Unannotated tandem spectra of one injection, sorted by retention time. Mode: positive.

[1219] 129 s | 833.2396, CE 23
dominant (50-100%): 355.0706, 356.0714 | intermediate (10-50%): 299.0620, 415.0376, 281.0502, 239.0952, 414.9996, 486.1560, 388.8403, 303.2208, 429.0867, 356.0468, 204.8415, 378.0459

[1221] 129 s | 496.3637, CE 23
dominant (50-100%): 318.7633, 365.1769, 258.1299, 179.9244, 82.0149, 157.0593, 246.2216, 58.0487, 251.8578, 303.7760

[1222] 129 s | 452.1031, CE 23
dominant (50-100%): 452.1036 | intermediate (10-50%): 419.2362 | minor (0-10%): 183.0629, 418.2310, 405.7184, 421.7794, 209.7587, 372.7372

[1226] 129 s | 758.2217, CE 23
dominant (50-100%): 299.0617, 429.0888, 503.1075 | intermediate (10-50%): 415.0367, 355.0698, 281.0510, 359.0283, 239.0944, 221.0847 | minor (0-10%): 80.9479, 149.0449, 341.0195, 167.0557, 225.0431

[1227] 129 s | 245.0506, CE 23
dominant (50-100%): 231.0347 | intermediate (10-50%): 245.0500, 213.0248, 239.1879, 157.9545

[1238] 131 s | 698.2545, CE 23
dominant (50-100%): 295.1035, 369.1237, 239.0945 | intermediate (10-50%): 102.0070, 173.0613, 402.4586, 127.0340, 146.1935, 233.2063

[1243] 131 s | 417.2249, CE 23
dominant (50-100%): 417.2246 | minor (0-10%): 325.1960, 84.0754, 165.1579, 83.9959, 124.1111, 108.9560, 87.0991

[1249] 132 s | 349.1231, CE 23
dominant (50-100%): 349.1233 | intermediate (10-50%): 189.0498, 289.1020, 233.0393 | minor (0-10%): 62.9817, 307.0153, 56.0356

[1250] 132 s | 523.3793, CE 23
dominant (50-100%): 80.0061, 123.1375, 272.0573, 99.8556, 109.9009

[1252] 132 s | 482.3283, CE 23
dominant (50-100%): 59.0491, 436.2085, 335.1334, 311.1309, 354.1400, 353.1418, 336.1310, 251.0734, 353.1772, 482.3267, 227.9933, 345.3856, 236.1960 | intermediate (10-50%): 71.0240

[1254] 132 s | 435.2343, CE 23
dominant (50-100%): 435.2393 | minor (0-10%): 54.1055, 109.5265, 58.4420, 154.4120, 208.3325, 221.6617, 90.4044, 145.1926, 102.8451, 53.0855

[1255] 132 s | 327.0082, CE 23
dominant (50-100%): 271.0789

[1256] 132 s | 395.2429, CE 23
dominant (50-100%): 395.2426 | intermediate (10-50%): 377.2330, 136.0458, 330.7492, 390.2703, 126.0424, 186.0882, 308.8381 | minor (0-10%): 54.9784

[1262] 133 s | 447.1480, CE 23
dominant (50-100%): 197.8616, 60.9684, 229.0363, 61.9084, 317.2664, 246.0043, 116.0719

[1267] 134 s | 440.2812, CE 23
dominant (50-100%): 311.1296 | intermediate (10-50%): 440.2815 | minor (0-10%): 149.0598, 310.1329, 219.1751, 312.1331

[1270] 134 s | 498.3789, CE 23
dominant (50-100%): 102.1278, 369.1530, 467.0466, 123.9494

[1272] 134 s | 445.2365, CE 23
dominant (50-100%): 445.2368

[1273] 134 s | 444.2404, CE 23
dominant (50-100%): 444.2402

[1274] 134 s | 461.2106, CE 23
dominant (50-100%): 461.2092 | minor (0-10%): 156.8072, 456.8369, 106.8909, 210.0579

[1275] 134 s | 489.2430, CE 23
dominant (50-100%): 489.2446 | minor (0-10%): 418.9947, 253.1207, 199.9045

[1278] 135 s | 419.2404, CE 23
dominant (50-100%): 419.2402

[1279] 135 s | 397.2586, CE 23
dominant (50-100%): 382.9044, 85.9159, 376.9660, 247.2052, 132.9811, 166.2054, 180.0413, 117.8652

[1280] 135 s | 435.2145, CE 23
dominant (50-100%): 435.2137 | minor (0-10%): 293.7395, 281.2728, 340.2011, 178.8227, 335.1530, 254.3187, 183.9162

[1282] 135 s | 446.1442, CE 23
dominant (50-100%): 360.0280

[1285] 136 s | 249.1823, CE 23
dominant (50-100%): 249.1827 | minor (0-10%): 231.1741, 133.0151, 57.9722, 72.0297

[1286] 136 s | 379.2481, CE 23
dominant (50-100%): 379.2479 | intermediate (10-50%): 323.1854, 346.9736 | minor (0-10%): 219.1741, 347.9735, 60.9451, 365.2181, 74.9314, 119.1039, 237.8807, 54.9207

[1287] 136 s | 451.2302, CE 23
dominant (50-100%): 451.2302 | intermediate (10-50%): 418.2323, 183.0628 | minor (0-10%): 405.2632, 264.1910, 59.9095, 356.7983, 176.1298, 114.8496, 142.8955, 97.9536

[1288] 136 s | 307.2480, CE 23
dominant (50-100%): 293.0006 | intermediate (10-50%): 80.9481, 63.9079

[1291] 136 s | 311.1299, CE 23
dominant (50-100%): 107.0491 | intermediate (10-50%): 311.1294, 149.0597 | minor (0-10%): 83.0491, 108.0525, 121.0646, 145.0667, 237.1124, 127.0560, 115.0559, 293.1199

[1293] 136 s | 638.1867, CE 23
dominant (50-100%): 621.1577, 398.4433, 550.5309 | intermediate (10-50%): 112.1253, 411.8799

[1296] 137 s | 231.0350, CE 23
dominant (50-100%): 217.0195, 231.0352 | intermediate (10-50%): 201.0244 | minor (0-10%): 109.9887, 86.1178

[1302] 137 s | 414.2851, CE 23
dominant (50-100%): 191.0427, 305.0293, 56.0306, 58.9873, 384.3496

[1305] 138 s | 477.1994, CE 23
dominant (50-100%): 419.2408 | intermediate (10-50%): 80.9478, 444.2289, 445.2403, 77.0007, 91.0912, 92.0155

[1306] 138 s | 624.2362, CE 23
dominant (50-100%): 150.0884, 148.8618, 221.2808, 164.0974, 300.9448

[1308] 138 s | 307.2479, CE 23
dominant (50-100%): 80.9477, 269.0064, 244.7523, 78.9892, 225.0722, 228.2886

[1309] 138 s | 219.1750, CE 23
dominant (50-100%): 219.1743 | minor (0-10%): 159.0805, 163.0388, 177.0917, 111.0806, 201.1644, 83.0412, 211.8158, 201.1268

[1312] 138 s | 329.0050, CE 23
dominant (50-100%): 324.1306, 100.9945, 99.9856

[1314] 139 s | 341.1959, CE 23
dominant (50-100%): 341.1936, 95.1143, 65.9126, 167.0684, 267.1227, 127.8988, 197.0291, 52.0066

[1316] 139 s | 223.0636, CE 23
dominant (50-100%): 223.0636 | minor (0-10%): 207.0325, 74.0053, 81.9173

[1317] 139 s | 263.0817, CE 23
dominant (50-100%): 263.0814 | minor (0-10%): 248.9548, 75.0695, 66.9887, 156.0281, 151.1395, 75.0485, 101.0170

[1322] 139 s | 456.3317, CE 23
dominant (50-100%): 143.6212, 71.8043, 121.7689, 161.0809, 111.7697, 392.6850, 438.9119, 53.5016, 64.2379, 54.7255

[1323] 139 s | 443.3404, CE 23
dominant (50-100%): 314.1390, 151.0886, 406.4195

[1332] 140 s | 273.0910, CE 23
dominant (50-100%): 273.0909 | minor (0-10%): 273.1835, 273.1458, 273.1667, 273.2197, 272.2581, 272.3223

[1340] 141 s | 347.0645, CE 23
dominant (50-100%): 291.0020, 305.0175 | intermediate (10-50%): 205.8288, 245.1168

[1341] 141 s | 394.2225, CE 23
dominant (50-100%): 394.2274, 84.8874, 80.9483, 239.1416, 199.1161, 141.1627, 279.2551, 94.9451, 94.0162, 66.9599, 56.9009

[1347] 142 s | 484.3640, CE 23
dominant (50-100%): 337.1263, 355.1364 | minor (0-10%): 149.0599, 59.0492, 336.1301, 205.1230, 117.0912, 69.0134, 190.0753, 424.1955, 66.8801, 449.1871, 153.9718, 51.9714

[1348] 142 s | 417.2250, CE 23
dominant (50-100%): 417.2246 | minor (0-10%): 310.1740, 80.8768, 73.9709, 108.0730, 53.0146

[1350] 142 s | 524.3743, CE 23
dominant (50-100%): 176.0055, 79.2328, 73.2479, 81.7354, 69.3186, 62.1652, 123.8850, 57.7518, 115.1636, 133.3713, 68.5912, 106.4037

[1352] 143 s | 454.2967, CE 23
dominant (50-100%): 325.1450 | intermediate (10-50%): 454.2978, 297.3503, 366.2926, 304.2921, 145.9411, 381.0302, 80.0780, 405.2955 | minor (0-10%): 218.1019, 61.8857, 265.8509, 178.0442

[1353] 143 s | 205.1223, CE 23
dominant (50-100%): 205.1223 | minor (0-10%): 84.9596, 58.0310, 176.8928, 129.8593, 109.9141, 179.0571, 59.9418

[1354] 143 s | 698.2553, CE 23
dominant (50-100%): 295.1038, 369.1217, 221.0842, 239.0947 | intermediate (10-50%): 137.8758, 167.9609, 640.6964, 145.0883, 156.9083, 455.3421

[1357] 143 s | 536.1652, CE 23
dominant (50-100%): 299.0613, 415.0368 | intermediate (10-50%): 503.1080, 281.0508, 387.3409, 212.2387, 387.9253, 195.0805, 184.0734, 409.4666, 254.7109

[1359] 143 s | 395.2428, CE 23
dominant (50-100%): 395.2422 | intermediate (10-50%): 77.9075, 111.1519, 190.1863, 135.9643, 75.0680

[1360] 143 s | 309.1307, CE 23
dominant (50-100%): 309.1297 | minor (0-10%): 174.0584, 298.9721, 80.9479, 79.9943, 77.9567

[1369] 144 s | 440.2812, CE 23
dominant (50-100%): 311.1297 | intermediate (10-50%): 440.2813 | minor (0-10%): 149.0598, 310.1332, 219.1746, 312.1336

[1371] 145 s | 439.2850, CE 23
dominant (50-100%): 310.1334 | intermediate (10-50%): 311.1295, 439.2852 | minor (0-10%): 424.9517, 149.0599, 219.1739, 366.1962, 205.1219, 425.9511, 213.1153

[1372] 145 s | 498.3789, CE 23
dominant (50-100%): 154.2018, 337.1245, 351.1453, 203.9419, 98.0206

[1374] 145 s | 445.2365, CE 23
dominant (50-100%): 445.2367

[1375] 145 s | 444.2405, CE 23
dominant (50-100%): 444.2404 | minor (0-10%): 191.8603, 91.0249, 305.1973, 137.8719, 65.0641

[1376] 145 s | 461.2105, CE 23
dominant (50-100%): 461.2091 | minor (0-10%): 143.0873, 67.9849, 238.1041, 62.9922, 172.9635, 88.0359

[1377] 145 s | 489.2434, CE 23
dominant (50-100%): 489.2450 | minor (0-10%): 231.9351, 198.0923, 85.9146

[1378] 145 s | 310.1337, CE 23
dominant (50-100%): 107.0491 | intermediate (10-50%): 310.1335, 149.0595 | minor (0-10%): 235.9081, 79.0511, 126.1209, 176.2007, 101.9715, 83.0492, 274.0020

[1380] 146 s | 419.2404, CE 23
dominant (50-100%): 419.2399

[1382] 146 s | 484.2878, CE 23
dominant (50-100%): 337.1262, 355.1364 | intermediate (10-50%): 484.2824 | minor (0-10%): 149.0595, 59.0492, 411.1995, 205.1214, 102.9655, 87.9297, 82.9820, 76.9168, 134.1349, 156.9061, 83.0193

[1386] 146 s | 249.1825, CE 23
dominant (50-100%): 249.1825 | minor (0-10%): 248.9549

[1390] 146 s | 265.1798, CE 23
dominant (50-100%): 265.1797 | minor (0-10%): 209.1172

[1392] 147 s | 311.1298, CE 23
dominant (50-100%): 107.0490 | intermediate (10-50%): 311.1293, 149.0596 | minor (0-10%): 83.0491, 293.1190, 145.0665, 121.0646, 127.0561, 115.0558, 108.0524, 142.9385

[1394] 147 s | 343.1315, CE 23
dominant (50-100%): 343.1313, 240.2321 | minor (0-10%): 214.0583, 159.1592, 129.0318

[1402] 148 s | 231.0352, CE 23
dominant (50-100%): 231.0352, 217.0193 | intermediate (10-50%): 135.1526

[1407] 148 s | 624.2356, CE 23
dominant (50-100%): 239.0939, 454.9773, 478.4510, 172.9036, 386.9788, 183.8294, 122.1377

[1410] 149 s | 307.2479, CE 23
dominant (50-100%): 278.0879, 128.0456, 221.1468, 94.0482, 197.8171

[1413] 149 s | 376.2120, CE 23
dominant (50-100%): 376.2149, 141.8697, 266.1716, 161.1460

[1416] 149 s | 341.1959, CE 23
dominant (50-100%): 80.9477, 341.1934 | intermediate (10-50%): 267.1228, 323.1418, 173.0966, 295.0891, 129.9544, 133.9056, 182.0865, 55.9967

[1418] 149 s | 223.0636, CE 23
dominant (50-100%): 223.0636 | minor (0-10%): 145.0649, 207.0325, 106.0613, 71.9867

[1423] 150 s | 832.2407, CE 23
dominant (50-100%): 355.0701 | intermediate (10-50%): 299.0623, 429.0893, 239.0953, 415.0352, 359.0292, 221.0846, 281.0517, 225.0428, 274.8463, 224.2820 | minor (0-10%): 489.0561, 389.2514, 353.3205

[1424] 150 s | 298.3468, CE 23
dominant (50-100%): 298.3467 | minor (0-10%): 282.9942, 51.0252, 272.2212

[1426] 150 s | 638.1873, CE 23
dominant (50-100%): 206.9394, 84.9892, 113.8820, 79.0563

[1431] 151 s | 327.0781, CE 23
dominant (50-100%): 327.0780 | minor (0-10%): 271.0787, 78.0767, 300.7992, 296.0347

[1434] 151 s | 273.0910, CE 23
dominant (50-100%): 273.0910 | minor (0-10%): 273.1848, 273.2208

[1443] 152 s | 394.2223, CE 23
dominant (50-100%): 294.7457, 104.0409, 352.0485, 127.8363, 388.9234, 84.0940

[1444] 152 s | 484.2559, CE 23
dominant (50-100%): 337.1263, 355.1366 | minor (0-10%): 149.0600, 355.1085, 100.0147, 59.0492, 336.1303, 268.8416, 131.0778, 85.0099

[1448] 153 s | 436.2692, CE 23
dominant (50-100%): 222.0345, 174.1615, 338.7426, 175.9854, 91.0258

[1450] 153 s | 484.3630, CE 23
dominant (50-100%): 337.1262, 355.1368 | intermediate (10-50%): 149.0599 | minor (0-10%): 283.8244, 173.1991

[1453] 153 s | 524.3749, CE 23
dominant (50-100%): 321.7117, 71.1105, 223.4285, 159.9863, 254.3448, 112.3760, 177.1604, 61.2704

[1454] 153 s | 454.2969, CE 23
dominant (50-100%): 325.1447 | intermediate (10-50%): 80.9478, 85.0009, 330.3799, 90.0751, 396.0194, 159.8014, 132.0388, 125.9509

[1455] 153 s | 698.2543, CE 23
dominant (50-100%): 295.1033, 221.0841, 369.1210, 239.0949 | intermediate (10-50%): 462.0691, 343.4219, 178.8797, 306.0520, 329.3616, 321.0420, 334.7152

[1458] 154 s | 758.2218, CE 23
dominant (50-100%): 299.0614, 503.1068, 429.0886 | intermediate (10-50%): 415.0361, 359.0278, 355.0703, 281.0508, 239.0945, 221.0845, 225.0437, 80.9479, 149.0450 | minor (0-10%): 341.0182, 167.0554

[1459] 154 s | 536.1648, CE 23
dominant (50-100%): 299.0623 | intermediate (10-50%): 281.0512, 503.1068, 415.0384, 110.0213, 84.0141, 117.1051, 79.9522, 73.9922, 475.0944

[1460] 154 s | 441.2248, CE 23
dominant (50-100%): 312.1330, 311.1294, 441.2248 | minor (0-10%): 149.0600, 150.0634, 281.1664, 69.8875, 97.1361, 274.8316, 267.9453, 94.0600, 129.1389, 83.9909

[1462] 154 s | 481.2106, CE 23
dominant (50-100%): 435.2048, 481.2064 | intermediate (10-50%): 92.1138, 140.0338, 342.3877, 229.2008, 338.0938, 332.9537

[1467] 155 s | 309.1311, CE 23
dominant (50-100%): 309.1300 | minor (0-10%): 174.0590, 80.9478, 232.9541, 90.0334

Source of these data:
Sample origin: Homo sapiens
Mass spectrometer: Thermo Orbitrap Exploris 240
Material: cultured fibroblast cells
Treatment: mock infection
Time: 24 hours post infection
Strain: HFF-hTERT fibroblasts
Sample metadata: sample source: Primary human fibroblast cells (HFF); infection status: Uninfected
Data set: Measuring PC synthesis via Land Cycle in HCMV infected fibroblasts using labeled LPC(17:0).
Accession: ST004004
